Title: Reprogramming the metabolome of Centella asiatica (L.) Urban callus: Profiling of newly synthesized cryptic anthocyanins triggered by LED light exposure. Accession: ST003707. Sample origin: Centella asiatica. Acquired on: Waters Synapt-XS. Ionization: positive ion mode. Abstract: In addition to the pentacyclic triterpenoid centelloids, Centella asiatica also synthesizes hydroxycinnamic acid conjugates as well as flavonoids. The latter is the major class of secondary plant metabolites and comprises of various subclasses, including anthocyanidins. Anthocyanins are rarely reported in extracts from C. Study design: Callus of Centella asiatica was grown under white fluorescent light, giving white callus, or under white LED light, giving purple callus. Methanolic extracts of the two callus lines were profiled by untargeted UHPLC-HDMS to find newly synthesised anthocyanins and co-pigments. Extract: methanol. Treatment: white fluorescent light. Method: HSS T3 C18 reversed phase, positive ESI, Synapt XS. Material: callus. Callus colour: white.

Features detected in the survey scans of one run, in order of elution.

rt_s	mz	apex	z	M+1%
6	279.186	2.3e2	-	-
12	183.003	3.0e2	-	-
14	279.182	2.3e2	-	-
20	187.140	2.4e2	-	-
22	224.151	3.7e2	-	-
23	183.001	2.9e2	-	-
26	224.149	2.8e2	-	-
27	224.144	3.0e2	-	-
31	158.017	3.3e2	-	-
32	186.970	2.2e2	-	-
34	224.148	2.8e2	-	-
34	187.143	2.2e2	-	-
36	280.120	3.7e2	-	-
36	194.135	2.4e2	-	-
37	224.146	3.3e2	-	-
40	310.001	4.5e2	-	-
40	235.987	2.2e2	-	-
40	154.050	4.3e2	-	-
40	328.013	4.0e2	-	-
40	354.977	3.5e2	-	-
40	330.017	2.8e2	-	-
41	425.992	6.2e2	-	-
41	325.982	5.3e2	-	-
41	220.004	3.0e2	-	-
41	396.002	2.4e2	-	-
41	285.008	2.2e2	-	-
41	424.993	5.8e2	-	-
41	237.041	5.8e2	-	-
41	200.990	4.4e2	-	-
41	246.018	4.1e2	-	-
41	373.988	3.9e2	-	-
41	286.983	3.4e2	-	-
41	306.987	3.1e2	-	-
41	397.001	2.4e2	-	-
41	228.001	2.3e2	-	-
41	400.977	2.7e2	-	-
42	194.078	4.1e2	-	-
42	209.055	2.9e2	-	-
42	355.981	2.8e2	-	-
42	398.936	2.6e2	-	-
